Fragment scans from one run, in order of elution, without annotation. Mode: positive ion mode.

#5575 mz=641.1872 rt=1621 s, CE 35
strong (>30%): 429.287 623.166 613.240
medium (5-30%): 397.214 448.228 609.418 466.272 260.238 195.136 292.211 614.353 608.691 207.144 597.154
weak (<5%): 560.449 436.042 365.177 604.954 416.227 478.971 270.823 294.972 369.069 591.183 249.259 315.204 280.242 320.990

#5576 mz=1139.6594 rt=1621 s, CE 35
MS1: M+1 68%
strong (>30%): 1081.531 1121.561
weak (<5%): 1082.527 1010.532 1111.604 1053.498

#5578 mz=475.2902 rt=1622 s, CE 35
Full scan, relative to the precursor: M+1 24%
strong (>30%): 313.175 295.248 297.166
medium (5-30%): 279.268 277.320 439.286 457.165 465.814
weak (<5%): 421.254 319.240 261.188 403.276 337.129 354.944 243.234

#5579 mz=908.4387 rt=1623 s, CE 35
strong (>30%): 746.196 584.273
medium (5-30%): 566.397 890.258 728.283

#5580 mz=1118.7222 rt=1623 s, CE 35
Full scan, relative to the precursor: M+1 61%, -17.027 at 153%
strong (>30%): 587.501 705.254 723.344 955.575 672.295 1056.376 1008.026 794.172 670.707 856.610
medium (5-30%): 956.490

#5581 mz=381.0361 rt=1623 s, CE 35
strong (>30%): 312.948 311.920

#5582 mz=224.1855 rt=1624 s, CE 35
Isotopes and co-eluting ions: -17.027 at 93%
strong (>30%): 182.998 208.184 207.174 178.212
medium (5-30%): 206.248 154.037 200.877 188.153 197.117 180.117
weak (<5%): 215.232 178.993 186.808 210.233 193.096 190.131 124.085 161.149 159.882

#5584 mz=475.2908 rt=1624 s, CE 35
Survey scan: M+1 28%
strong (>30%): 313.160 295.273 297.170
medium (5-30%): 279.307 421.253 277.235 439.292 465.723 457.177 337.237
weak (<5%): 403.257 319.342 261.275 391.299 195.220

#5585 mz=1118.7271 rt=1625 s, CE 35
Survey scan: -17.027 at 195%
strong (>30%): 957.310 1050.510 1075.423 795.453 759.412 939.242
medium (5-30%): 1060.351 837.185 1101.577 345.944 733.232 794.294

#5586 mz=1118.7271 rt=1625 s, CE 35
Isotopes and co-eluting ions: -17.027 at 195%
strong (>30%): 1100.776 1098.345 415.349 612.164 858.840 956.029 1013.289 600.283 481.084
medium (5-30%): 1020.389 793.553 665.503 763.358 954.766

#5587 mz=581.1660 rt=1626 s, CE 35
strong (>30%): 273.144 309.159 562.962 291.189 315.189
medium (5-30%): 195.065 368.254 380.989 165.073 339.179 367.224 399.059 548.255 363.135
weak (<5%): 545.057 454.942 369.177 419.159 551.760 351.133 249.157 537.336 297.015 443.266 527.084 490.140

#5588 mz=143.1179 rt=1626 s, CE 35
strong (>30%): 125.071
medium (5-30%): 102.121 97.132 134.090
weak (<5%): 71.047 115.050 120.027

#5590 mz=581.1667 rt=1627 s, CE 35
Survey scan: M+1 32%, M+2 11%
strong (>30%): 273.054 309.019 291.146
medium (5-30%): 315.097 562.961 381.171 195.083 165.042 339.138 399.083 368.287 443.116 351.149 419.173 363.200
weak (<5%): 537.199 297.059 544.919 526.899 367.353 454.887 548.357 249.081 369.161

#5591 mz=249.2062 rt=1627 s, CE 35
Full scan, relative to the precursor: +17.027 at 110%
strong (>30%): 173.021 115.031 231.165 189.207
medium (5-30%): 203.216 220.032 175.089 221.043 183.053 193.233 234.252 213.225 86.101 200.021 205.118 233.027 129.140 160.995 158.975 133.099 185.080 190.227 195.040
weak (<5%): 222.106 149.054 85.017 186.182 226.917

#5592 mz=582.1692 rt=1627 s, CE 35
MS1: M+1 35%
strong (>30%): 273.093 274.145 563.944 309.023 310.118 292.142 382.163
medium (5-30%): 315.101 316.139 291.087 195.029 546.078 444.216 381.166 537.212 456.043 462.060 364.156 549.225 340.278 196.188 420.131 493.534 553.431 400.296 259.071 567.801
weak (<5%): 573.329

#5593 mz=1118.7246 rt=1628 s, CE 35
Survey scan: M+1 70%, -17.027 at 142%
strong (>30%): 955.996 794.550 873.520 867.198
medium (5-30%): 1030.739 655.710 1074.348 682.404 898.302 674.823 657.494 646.362

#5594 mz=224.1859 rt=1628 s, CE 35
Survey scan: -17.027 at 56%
strong (>30%): 207.099 208.176
medium (5-30%): 183.042 178.134 206.094 196.861 210.095 189.059 196.069 154.167
weak (<5%): 180.162 159.092 161.055 198.841 168.120 165.951

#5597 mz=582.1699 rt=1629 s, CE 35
strong (>30%): 274.233 273.088 309.044 310.026 564.035 291.108 292.174 316.174 315.126
medium (5-30%): 563.339 165.017 195.222 381.234 382.126 444.127 196.102 352.233 553.297 340.149 546.016 420.117 400.064 369.343 491.365 364.105 537.440 462.110 399.384

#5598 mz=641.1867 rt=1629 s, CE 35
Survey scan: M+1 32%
strong (>30%): 623.049 429.231 207.029
medium (5-30%): 613.245 369.092 397.267 609.225 448.342 596.898
weak (<5%): 479.108 466.154 351.083 315.157 597.558 195.233 381.253 576.745 260.076 608.037 316.254 436.172

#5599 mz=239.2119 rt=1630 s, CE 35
strong (>30%): 221.137 193.176 211.064 143.165 194.875 208.225
medium (5-30%): 163.053 229.947 180.891 164.986 217.095 169.116 218.983 197.137 198.067 85.040 185.023 159.045 156.988 207.250 175.974
weak (<5%): 179.171 224.831 202.014 140.094 203.257

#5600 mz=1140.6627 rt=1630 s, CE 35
strong (>30%): 1082.599 1122.525
medium (5-30%): 1081.748 1011.572
weak (<5%): 1112.483 1083.484 1054.587 1123.641

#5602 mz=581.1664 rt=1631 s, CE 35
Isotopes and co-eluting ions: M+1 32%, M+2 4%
strong (>30%): 273.125 309.060 291.129 315.042
medium (5-30%): 562.965 195.132 381.132 443.066 165.166 399.246 339.126 545.019 368.245
weak (<5%): 454.972 363.242 297.216 351.200 419.160 249.074 527.187 548.414 285.287

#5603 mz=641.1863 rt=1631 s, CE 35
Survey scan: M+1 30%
strong (>30%): 623.296 207.093 429.314 613.329
medium (5-30%): 369.034 622.689 448.352 479.220 609.256 397.264 273.074 351.111 315.117 604.923 597.342 195.137
weak (<5%): 608.245 487.078 381.183 271.139 436.138 399.062 285.172 325.159 260.308

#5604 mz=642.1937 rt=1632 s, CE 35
strong (>30%): 624.055 207.104
medium (5-30%): 614.294 430.318 208.142 610.203 597.893 429.334 449.222 479.941 369.966 369.017 466.184 398.076 351.083 397.132
weak (<5%): 503.186 195.156 366.056 382.155 448.033 408.747 609.409 605.925 352.178 196.088 271.149 273.178

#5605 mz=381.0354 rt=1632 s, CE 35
strong (>30%): 312.966 311.970

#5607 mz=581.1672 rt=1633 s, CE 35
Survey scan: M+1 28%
strong (>30%): 273.048 309.094 291.191
medium (5-30%): 315.172 562.992 381.221 195.099 165.082 368.273 399.137 443.152 363.066
weak (<5%): 454.809 419.031 367.335 339.175 545.068 297.172 549.289 351.088 461.159 526.961

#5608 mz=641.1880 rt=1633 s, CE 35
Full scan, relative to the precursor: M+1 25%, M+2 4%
strong (>30%): 623.146 207.072 429.278 613.241
medium (5-30%): 368.981 351.190 609.154 397.271 273.153 479.213 448.219 315.134
weak (<5%): 597.064 292.153 271.058 249.091 466.233 614.394 195.019 260.220 401.084 417.117 560.374

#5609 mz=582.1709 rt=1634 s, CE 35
strong (>30%): 273.113 274.176 309.087 310.117 564.199 291.104 292.155 316.070
medium (5-30%): 315.098 195.214 563.451 516.970 435.244 165.115 382.145 363.232 552.688 166.176 364.119 381.143 340.187 261.039 400.111 444.221 339.135 351.953 456.034 546.017

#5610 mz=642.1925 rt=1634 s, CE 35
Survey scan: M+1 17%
strong (>30%): 624.101
medium (5-30%): 430.263 429.292 208.138 614.290 207.055 449.283 370.054 273.120 610.374 480.163 369.084
weak (<5%): 398.284 351.086 504.319 451.169 397.323 195.129 274.302 315.262 543.737 615.434 605.632 598.009 556.508 247.269 448.309 272.026

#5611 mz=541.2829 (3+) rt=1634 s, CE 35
strong (>30%): 736.590
medium (5-30%): 491.367 509.632 525.633 680.019
weak (<5%): 497.760 582.817 510.297

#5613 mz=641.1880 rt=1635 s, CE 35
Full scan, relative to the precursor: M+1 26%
strong (>30%): 623.051 207.076 429.212 613.313
medium (5-30%): 369.165 397.219 609.250 479.084 597.200 448.222 315.100 605.053 351.056 292.362 271.212 260.207
weak (<5%): 614.374 195.074 567.952 365.161 587.141 556.830 273.150 321.048 466.161 445.306 325.211 436.333

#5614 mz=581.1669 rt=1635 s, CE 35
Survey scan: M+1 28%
strong (>30%): 273.128 309.046 291.099
medium (5-30%): 315.159 368.284 563.071 195.072 515.702 381.191 165.127 443.023 398.949 339.153 367.212 351.214 516.397 548.402
weak (<5%): 544.953 551.378 562.468 526.830 537.426 419.118 454.967 369.233 363.190 249.245 379.327

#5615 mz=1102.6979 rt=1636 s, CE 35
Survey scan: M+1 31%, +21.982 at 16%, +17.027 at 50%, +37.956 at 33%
strong (>30%): 666.344 665.254 1084.502 648.344
medium (5-30%): 647.241 1044.298 485.228 486.258 892.430 971.479 607.231 893.504 339.386 1074.100 940.179 391.257 504.254 608.299 536.314
weak (<5%): 340.171 778.158 487.241 633.309 1043.673 514.385 874.273 860.403 598.399

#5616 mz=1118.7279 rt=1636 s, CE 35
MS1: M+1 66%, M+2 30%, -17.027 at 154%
strong (>30%): 956.338 794.208
medium (5-30%): 1082.131 902.518 920.281 705.336 1099.966
weak (<5%): 693.925 937.810 926.932 750.830 818.356 707.398 939.215 1101.933 856.450 405.482 1020.090 1100.952 919.654 1064.451 872.382 1018.243

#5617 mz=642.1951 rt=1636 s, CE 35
strong (>30%): 624.002 614.317 430.203
medium (5-30%): 208.093 207.096 610.234 429.277 606.199 479.288 370.042 273.176 448.023 274.292 352.172 449.248 500.424 271.166 261.155 625.838 368.875 625.181 467.250 598.198 520.992 452.261
weak (<5%): 436.166 615.390 466.292

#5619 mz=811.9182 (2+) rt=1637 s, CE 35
strong (>30%): 737.461 680.962
medium (5-30%): 736.688 788.819 680.153 666.599 1165.612 1166.481 794.058 723.455 789.429 1222.730 1164.527 802.503
weak (<5%): 1067.374 1066.486 729.039 1167.501 794.922 1223.634 738.459 722.717 728.371 667.401 1065.539 1221.697 996.472 308.269

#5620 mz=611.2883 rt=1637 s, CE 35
strong (>30%): 450.234 399.289 398.270 449.215 579.225
medium (5-30%): 397.207 448.240 438.212 195.059 367.236 437.182 593.168 366.244 196.141 369.283 370.227 236.204
weak (<5%): 368.318 237.254 365.255 436.171 594.290 197.165 382.338 303.143 561.530

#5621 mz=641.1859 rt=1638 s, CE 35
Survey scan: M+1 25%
strong (>30%): 429.317 623.157 613.306 207.129
medium (5-30%): 448.300 369.191 597.151 609.383 397.201 292.247 260.309 479.138 273.138 315.013 604.811 195.067 436.051 351.094 614.358
weak (<5%): 437.134 504.142 309.190 271.090 254.218 587.072 228.150 593.585 431.281

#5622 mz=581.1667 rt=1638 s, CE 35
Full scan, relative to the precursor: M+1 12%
strong (>30%): 273.087 309.032 315.130 291.098 563.085
medium (5-30%): 368.285 551.456 165.152 381.214 571.526 419.088 195.037 367.228 548.367 516.748 537.238 443.300 499.739 399.159 369.333 363.007 549.392 515.656 435.840 567.941
weak (<5%): 451.144 545.028 541.325

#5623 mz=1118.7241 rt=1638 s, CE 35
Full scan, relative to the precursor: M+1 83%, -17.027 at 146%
strong (>30%): 956.363 794.346 964.431
medium (5-30%): 955.575 936.570 938.218 1055.450 793.497 615.535 688.362 776.388 874.015 962.110 483.337 673.498 836.185 501.442 740.299 1100.382 856.153 671.433 817.432 665.630 1074.345
weak (<5%): 902.463 894.273 1060.535 542.352

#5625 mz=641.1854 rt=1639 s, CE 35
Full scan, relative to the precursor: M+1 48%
strong (>30%): 429.338 623.133 613.211
medium (5-30%): 448.380 609.080 397.125 207.209 369.198 597.293 292.130 365.324 195.212 315.137 351.229 591.350 614.267 479.114 604.629
weak (<5%): 466.154 247.174 436.185 445.466 381.176 581.321 469.276 561.330 270.927

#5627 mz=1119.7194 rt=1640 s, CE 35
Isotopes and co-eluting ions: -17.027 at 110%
strong (>30%): 957.303 795.295 777.463
medium (5-30%): 712.511 895.630 837.442 1075.390 956.121 976.653 751.497 794.073 902.320 847.472 1101.672 695.017 867.706 800.421 875.231 822.251 608.444 1060.409 1103.562
weak (<5%): 617.151 793.323 1073.722 903.613 622.341

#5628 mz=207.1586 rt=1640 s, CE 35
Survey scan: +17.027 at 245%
strong (>30%): 151.073 133.150 145.126
medium (5-30%): 89.118
weak (<5%): 189.150 175.080 161.209

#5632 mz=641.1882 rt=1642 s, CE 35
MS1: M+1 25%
strong (>30%): 613.208 429.247 623.267 448.252 207.126
medium (5-30%): 597.214 609.303 397.181 195.199 466.259 260.216 368.961 479.123 365.250 292.147 581.201
weak (<5%): 608.379 613.981 273.114 577.054 315.103 359.121 559.890 332.807 381.054 605.140 379.033 271.180

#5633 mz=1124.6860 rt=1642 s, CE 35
strong (>30%): 1066.610
medium (5-30%): 1106.609 1065.952 995.633
weak (<5%): 1067.689 1096.681 1038.786 1062.754

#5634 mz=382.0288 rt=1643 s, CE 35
strong (>30%): 313.947

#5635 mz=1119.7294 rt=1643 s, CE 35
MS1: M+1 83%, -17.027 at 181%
strong (>30%): 957.325 777.216 795.487 877.717
medium (5-30%): 793.495 505.106 956.256 1075.316 819.478 1065.479 835.661 486.466 821.312 868.966 794.456 1083.235 429.257 885.537 939.050 852.629 969.458 633.317 695.181 642.356 913.524
weak (<5%): 847.516 647.388 841.079

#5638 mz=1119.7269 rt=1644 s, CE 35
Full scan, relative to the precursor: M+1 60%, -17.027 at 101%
strong (>30%): 957.412 956.647
medium (5-30%): 795.338 1065.682 834.475 794.445 777.243 1098.580 901.350 1043.518 758.552 733.346 776.211
weak (<5%): 938.722 715.818 818.422 945.467 628.333 997.673 839.371 1003.467 921.538

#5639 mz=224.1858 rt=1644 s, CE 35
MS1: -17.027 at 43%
strong (>30%): 208.157 207.137 183.023
medium (5-30%): 178.171 209.238 210.259
weak (<5%): 197.056 160.946 196.066 215.040 193.200 189.119 199.004 195.165

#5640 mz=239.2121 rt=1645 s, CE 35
strong (>30%): 221.035 211.154 198.073 203.986 197.147 203.080 209.153 81.078 195.219
medium (5-30%): 212.947 88.861 185.020 142.107 168.049 201.990 140.966 168.952 198.825 147.110

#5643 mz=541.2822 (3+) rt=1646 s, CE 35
strong (>30%): 736.533
medium (5-30%): 491.347 509.764
weak (<5%): 525.644 680.028 497.833 582.831

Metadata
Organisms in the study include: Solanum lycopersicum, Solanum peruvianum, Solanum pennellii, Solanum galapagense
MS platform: LTQ-FT (Thermo Fisher Scientific)
This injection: organism: Solanum pimpinellifolium; tissue: fruit; cultivar: LA1589
Data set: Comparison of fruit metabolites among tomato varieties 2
